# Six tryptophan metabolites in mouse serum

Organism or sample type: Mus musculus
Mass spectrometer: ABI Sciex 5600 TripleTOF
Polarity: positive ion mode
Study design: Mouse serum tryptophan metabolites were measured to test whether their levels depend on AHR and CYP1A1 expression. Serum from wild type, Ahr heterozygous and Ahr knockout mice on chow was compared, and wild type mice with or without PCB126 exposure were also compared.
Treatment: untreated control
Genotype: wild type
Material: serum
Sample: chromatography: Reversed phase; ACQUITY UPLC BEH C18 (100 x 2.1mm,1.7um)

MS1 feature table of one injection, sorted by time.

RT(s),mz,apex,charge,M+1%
10,393.2208,9.9e1,-,-
10,243.8826,8.7e1,-,-
12,743.5127,4.6e2,-,-
12,611.4008,4.2e2,-,-
12,771.5097,4.2e2,-,-
12,223.0651,3.7e2,-,-
12,539.3787,3.7e2,-,-
12,278.8965,2.0e2,-,-
12,355.1063,1.1e2,-,-
17,115.9379,1.0e2,-,-
19,61.0283,5.9e1,-,-
22,423.2961,1.5e2,-,-
22,820.8665,1.3e2,-,-
22,744.5176,9.1e1,-,-
24,385.2194,4.2e2,-,-
24,426.3115,3.6e2,-,-
24,249.1837,2.3e2,-,-
24,221.1526,2.0e2,-,-
24,556.3692,1.8e2,-,-
24,625.4124,1.7e2,-,-
24,297.0842,1.6e2,-,-
24,333.8200,1.6e2,-,-
24,384.2978,1.4e2,-,-
24,757.5222,1.3e2,-,-
24,279.8614,1.3e2,-,-
24,476.2926,1.2e2,-,-
24,255.0827,1.2e2,-,-
24,328.1763,1.1e2,-,-
24,239.1596,8.8e1,-,-
24,225.0742,8.6e1,-,-
26,414.7443,1.2e2,-,-
33,801.5528,1.7e2,-,-
33,210.9284,1.6e2,-,-
33,213.9225,1.3e2,-,-
33,235.1532,8.4e1,-,-
36,523.3455,3.4e2,-,-
36,336.8627,2.3e2,-,-
36,343.8430,2.0e2,-,-
36,379.2300,1.5e2,-,-
36,324.2377,1.3e2,-,-
36,119.0863,1.2e2,-,-
36,299.8586,1.1e2,-,-
36,355.0711,1.0e2,-,-
36,103.9565,9.7e1,-,-
36,75.0438,8.4e1,-,-
36,586.4143,6.7e1,-,-
38,405.2822,8.0e1,-,-
43,454.3074,2.8e2,-,-
43,506.3380,2.4e2,-,-
43,612.4012,2.1e2,-,-
43,263.8642,1.9e2,-,-
43,567.3730,1.5e2,-,-
43,423.2581,1.4e2,-,-
43,402.2158,1.4e2,-,-
43,252.1889,1.3e2,-,-
43,598.3898,9.2e1,-,-
45,403.2295,3.2e2,-,-
45,563.3761,3.2e2,-,-
45,360.2071,2.9e2,-,-
45,408.7877,2.8e2,-,-
45,470.3315,2.5e2,-,-
45,757.5293,2.5e2,-,-
45,390.2538,2.4e2,-,-
45,279.1811,2.4e2,-,-
45,234.9440,1.6e2,-,-
45,179.1050,1.6e2,-,-
45,500.3809,1.5e2,-,-
45,300.1506,1.4e2,-,-
45,657.4813,1.3e2,-,-
45,267.2686,1.1e2,-,-
45,256.8921,1.1e2,-,-
48,194.1174,1.2e3,-,-
48,473.2727,3.5e2,-,-
48,314.1618,3.1e2,-,-
48,357.1512,2.8e2,-,-
48,338.2218,2.1e2,-,-
48,490.3074,1.7e2,-,-
48,115.9386,1.7e2,-,-
48,305.1566,1.4e2,-,-
48,53.8443,1.1e2,-,-
48,241.2520,9.1e1,-,-
48,80.0486,8.7e1,-,-
50,256.0795,2.5e2,-,-
50,244.1228,1.4e2,-,-
52,234.0966,3.1e2,-,-
52,161.9706,1.8e2,-,-
76,189.0856,1.2e3,-,-
76,541.3967,6.8e2,-,-
79,279.0722,2.0e3,-,-
79,583.4054,8.7e2,-,-
79,53.0133,6.0e2,-,-
81,426.0080,1.9e3,-,-
81,425.3088,1.7e3,-,-
81,726.0283,1.6e3,-,-
81,373.2202,1.4e3,-,-
81,428.1006,1.1e3,-,-
81,249.1083,9.2e2,-,-
83,533.3312,1.5e3,-,-
83,391.2839,1.4e3,-,-
83,402.0135,1.3e3,-,-
83,215.1223,9.6e2,-,-
83,231.0120,5.5e2,-,-
86,497.0481,9.6e2,-,-
86,384.1220,9.4e2,-,-
86,135.0022,8.9e2,-,-
86,313.1639,8.3e2,-,-
88,382.0189,1.6e3,-,-
88,270.9648,8.9e2,-,-
88,591.3714,7.6e2,-,-
88,489.3010,7.2e2,-,-
88,185.9841,6.8e2,-,-
88,198.0967,3.9e2,-,-
88,345.9949,3.9e2,-,-
90,513.0207,8.9e2,-,-
90,407.0149,5.9e2,-,-
90,157.9886,3.3e2,-,-
93,98.9838,1.4e3,-,-
93,447.2921,8.1e2,-,-
93,445.2769,5.3e2,-,-
93,113.0206,5.0e2,-,-
93,164.9203,4.9e2,-,-
93,484.3530,3.4e2,-,-
95,231.9872,6.8e2,-,-
95,170.0381,6.3e2,-,-
95,351.2404,6.2e2,-,-
95,205.0338,4.7e2,-,-
95,421.9822,4.3e2,-,-
95,451.0292,3.3e2,-,-
95,144.9577,3.2e2,-,-
95,438.9761,3.1e2,-,-
98,332.9578,1.4e3,-,-
98,177.9915,1.2e3,-,-
98,293.0715,1.1e3,-,-
98,455.0906,8.7e2,-,-
98,301.1623,8.3e2,-,-
98,242.9311,5.7e2,-,-
98,206.9945,5.6e2,-,-
98,133.9649,4.6e2,-,-
98,110.0109,3.1e2,-,-
98,280.9929,3.1e2,-,-
98,116.9630,2.9e2,-,-
98,72.9370,2.6e2,-,-
100,234.9888,1.9e3,-,-
100,316.9858,1.6e3,-,-
100,331.9516,1.5e3,-,-
100,309.0486,1.2e3,-,-
100,291.9863,1.1e3,-,-
100,322.9997,8.3e2,-,-
100,190.9637,6.8e2,-,-
100,188.9846,6.0e2,-,-
100,309.0907,6.0e2,-,-
100,201.0070,5.8e2,-,-
100,353.9316,5.4e2,-,-
100,174.9921,4.4e2,-,-
100,302.0104,4.1e2,-,-
100,303.0039,3.6e2,-,-
100,161.9603,3.4e2,-,-
100,372.1012,2.6e2,-,-
102,110.9744,5.3e2,-,-
102,356.9484,4.2e2,-,-
102,151.0611,3.5e2,-,-
102,140.9861,2.9e2,-,-
105,336.9814,8.8e2,-,-
105,291.9518,4.6e2,-,-
105,159.0136,3.2e2,-,-
107,352.0093,2.0e3,-,-
107,286.1400,1.5e3,-,-
107,304.1508,1.3e3,-,-
107,262.9843,1.0e3,-,-
107,136.0137,5.6e2,-,-
107,255.1199,3.0e2,-,-
109,279.5717,1.8e3,-,-
109,380.0037,1.5e3,-,-
109,319.9828,1.5e3,-,-
109,578.1194,1.4e3,-,-
109,343.1698,6.5e2,-,-
109,583.4095,4.2e2,-,-
112,669.0756,1.9e3,-,-
112,749.0732,1.7e3,-,-
112,306.0746,1.5e3,-,-
112,245.0760,1.5e3,-,-
112,311.5439,1.5e3,-,-
112,416.0161,1.4e3,-,-
112,657.1208,1.2e3,-,-
112,764.0377,1.1e3,-,-
112,704.0426,1.1e3,-,-
112,242.5617,1.1e3,-,-
112,417.0221,1.1e3,-,-
112,333.5415,1.0e3,-,-
112,429.5522,9.3e2,-,-
112,243.0440,6.6e2,-,-
112,310.2293,3.0e2,-,-
114,319.0678,1.6e3,-,-
114,755.0891,1.5e3,-,-
114,361.0028,1.4e3,-,-
114,335.0429,1.4e3,-,-
114,733.1043,1.3e3,-,-
114,366.0232,1.2e3,-,-
114,365.1116,1.2e3,-,-
114,511.3480,1.2e3,-,-
114,352.0824,1.1e3,-,-
114,505.3335,9.4e2,-,-
114,353.1352,8.5e2,-,-
114,291.1057,8.2e2,-,-
114,269.1371,7.4e2,-,-
114,679.1047,6.7e2,-,-
114,294.9749,4.4e2,-,-
114,415.2317,3.5e2,-,-
114,371.6051,2.5e2,-,-
117,182.0318,1.2e3,-,-
117,230.9812,1.0e3,-,-
117,162.0760,8.5e2,-,-
117,218.9576,8.3e2,-,-
117,285.1306,7.7e2,-,-
117,145.9635,6.3e2,-,-
117,330.0713,3.8e2,-,-
119,353.0163,2.0e3,-,-
119,162.9980,1.8e3,-,-
119,406.0051,1.6e3,-,-
119,387.9440,1.4e3,-,-
119,272.9688,1.3e3,-,-
119,270.9248,1.3e3,-,-
119,213.9800,1.3e3,-,-
119,213.1100,1.2e3,-,-
119,292.9812,1.2e3,-,-
119,429.9791,1.1e3,-,-
119,388.9472,1.0e3,-,-
119,73.0279,9.6e2,-,-
119,156.9804,8.7e2,-,-
119,337.0448,8.0e2,-,-
119,363.9731,7.3e2,-,-
119,359.2063,7.2e2,-,-
119,247.0141,7.2e2,-,-
119,287.9790,5.9e2,-,-
119,241.1059,5.3e2,-,-
119,55.0177,4.8e2,-,-
119,215.9791,4.8e2,-,-
119,374.2234,3.7e2,-,-
119,563.3730,3.0e2,-,-
121,217.9505,8.4e2,-,-
121,154.0472,4.7e2,-,-
121,227.0889,4.0e2,-,-
121,349.0140,3.2e2,-,-
124,241.1545,7.0e2,-,-
124,308.0483,4.4e2,-,-
124,405.2859,2.4e2,-,-
126,174.1232,7.3e2,-,-
126,275.9915,6.5e2,-,-
126,115.0755,2.8e2,-,-
128,515.1121,6.9e2,-,-
128,335.1250,5.0e2,-,-
128,185.0418,4.9e2,-,-
128,276.9978,4.2e2,-,-
128,383.1157,3.3e2,-,-
128,184.9831,1.9e2,-,-
131,351.2355,6.3e2,-,-
131,251.1852,5.9e2,-,-
131,345.0168,5.3e2,-,-
131,218.9940,4.5e2,-,-
131,713.4680,4.3e2,-,-
131,306.0030,4.2e2,-,-
131,519.1431,4.1e2,-,-
131,268.1369,3.8e2,-,-
131,231.1600,3.3e2,-,-
133,262.0129,1.2e3,-,-
133,386.1139,1.0e3,-,-
133,204.9790,1.0e3,-,-
133,203.9714,1.0e3,-,-
133,127.0363,9.2e2,-,-
133,217.9871,5.9e2,-,-
133,268.1038,5.8e2,-,-
133,475.2852,4.9e2,-,-
133,256.9422,3.9e2,-,-
133,685.4729,3.6e2,-,-
133,161.9615,3.1e2,-,-
133,591.3687,3.0e2,-,-
133,426.0107,2.5e2,-,-
136,251.0640,1.7e3,1,15
136,69.0695,6.1e2,-,-
136,149.0199,5.0e2,-,-
136,245.1605,4.4e2,-,-
136,355.0763,4.2e2,-,-
136,388.0392,3.8e2,-,-
136,291.9507,3.4e2,-,-
136,771.5101,2.9e2,-,-
136,302.1332,2.8e2,-,-
136,390.2542,2.8e2,-,-
136,459.2540,2.8e2,-,-
136,154.9660,2.6e2,-,-
138,152.0563,7.3e2,-,-
138,561.1566,7.1e2,-,-
138,583.4002,6.8e2,1,43
138,309.0433,6.5e2,-,-
138,611.4029,6.3e2,-,-
138,437.0675,5.3e2,-,-
138,526.3637,5.0e2,-,-
138,324.2383,4.9e2,-,-
138,392.2890,4.1e2,-,-
138,85.8314,3.4e2,-,-
138,182.9851,3.2e2,-,-
138,147.0763,3.2e2,-,-
138,173.0288,2.6e2,-,-
138,64.0045,2.6e2,-,-
138,403.9418,2.5e2,-,-
140,306.0806,1.6e3,-,-
140,483.3511,9.8e2,-,-
140,409.2781,9.1e2,-,-
140,322.0542,5.7e2,-,-
140,428.0875,5.6e2,-,-
140,410.2766,4.8e2,-,-
140,193.9212,4.4e2,-,-
140,575.1654,3.8e2,-,-
140,142.9604,3.6e2,-,-
140,142.9391,1.9e2,-,-
143,175.0476,9.5e2,-,-
143,455.0896,8.1e2,-,-
143,401.2172,7.2e2,-,-
143,371.1018,6.8e2,-,-
143,366.2493,6.7e2,-,-
143,443.1269,6.6e2,-,-
143,327.1773,5.6e2,-,-
143,426.3107,5.6e2,-,-
143,393.2928,3.9e2,-,-
143,727.4902,3.7e2,-,-
145,560.1529,1.9e3,-,-
145,136.0388,9.3e2,-,-
145,155.0821,9.2e2,-,-
145,279.1797,7.5e2,-,-
145,131.9294,5.8e2,-,-
145,313.0519,5.6e2,-,-
145,128.0699,4.9e2,-,-
145,329.1472,4.7e2,-,-
145,452.2847,4.6e2,-,-
145,164.9207,3.4e2,-,-
145,109.0752,3.0e2,-,-
145,332.2148,2.6e2,-,-
145,145.9540,2.2e2,-,-
145,125.9851,1.9e2,-,-
147,293.1955,7.4e2,-,-
147,570.3913,6.8e2,-,-
147,395.2628,6.8e2,-,-
147,428.0768,3.0e2,-,-
147,341.0897,2.9e2,-,-
147,131.9665,2.0e2,-,-
150,153.0654,1.9e3,-,-
150,176.0657,8.2e2,-,-
150,583.4063,6.7e2,-,-
150,131.6904,6.2e2,-,-
150,134.1063,5.5e2,-,-
150,156.9656,5.0e2,-,-
150,628.4348,4.3e2,-,-
150,271.1137,3.3e2,-,-
150,321.9961,3.1e2,-,-
152,154.0832,1.8e3,-,-
152,367.2688,1.1e3,1,39
152,337.2218,7.3e2,-,-
152,351.2384,7.2e2,-,-
152,481.1442,5.7e2,-,-
152,280.9986,4.6e2,-,-
152,484.3507,4.5e2,-,-
152,217.1049,2.1e2,-,-
155,309.2255,9.3e2,-,-
155,110.0081,6.8e2,-,-
155,184.0604,4.6e2,-,-
155,352.2366,3.3e2,-,-
157,351.1804,7.1e2,-,-
157,193.9264,4.7e2,-,-
157,258.2509,3.8e2,-,-
157,553.3573,3.5e2,-,-
157,413.2615,3.2e2,-,-
157,666.0704,3.0e2,-,-
157,182.9622,2.5e2,-,-
157,175.0865,2.4e2,-,-
159,285.2790,1.2e3,-,-
159,191.0812,7.0e2,-,-
159,204.0631,4.0e2,-,-
159,338.2222,3.1e2,-,-
159,193.0963,3.0e2,-,-
159,147.0672,2.5e2,-,-
159,175.0518,1.3e2,-,-
159,297.0842,1.3e2,-,-
162,199.0939,8.6e2,-,-
162,459.2554,3.7e2,-,-
162,145.9292,2.9e2,-,-
162,163.0756,2.8e2,-,-
162,173.0768,2.6e2,-,-
162,542.3913,2.2e2,-,-
162,56.9416,2.0e2,-,-
162,98.9623,1.7e2,-,-
164,257.2473,1.4e3,-,-
164,59.0490,3.2e2,-,-
164,371.6036,3.2e2,-,-
164,567.3710,2.6e2,-,-
164,116.0700,2.1e2,-,-
166,96.9603,4.9e2,-,-
166,115.0743,1.5e2,-,-
169,173.0286,3.1e2,-,-
169,127.0367,2.4e2,-,-
169,287.1473,2.4e2,-,-
169,157.9657,1.8e2,-,-
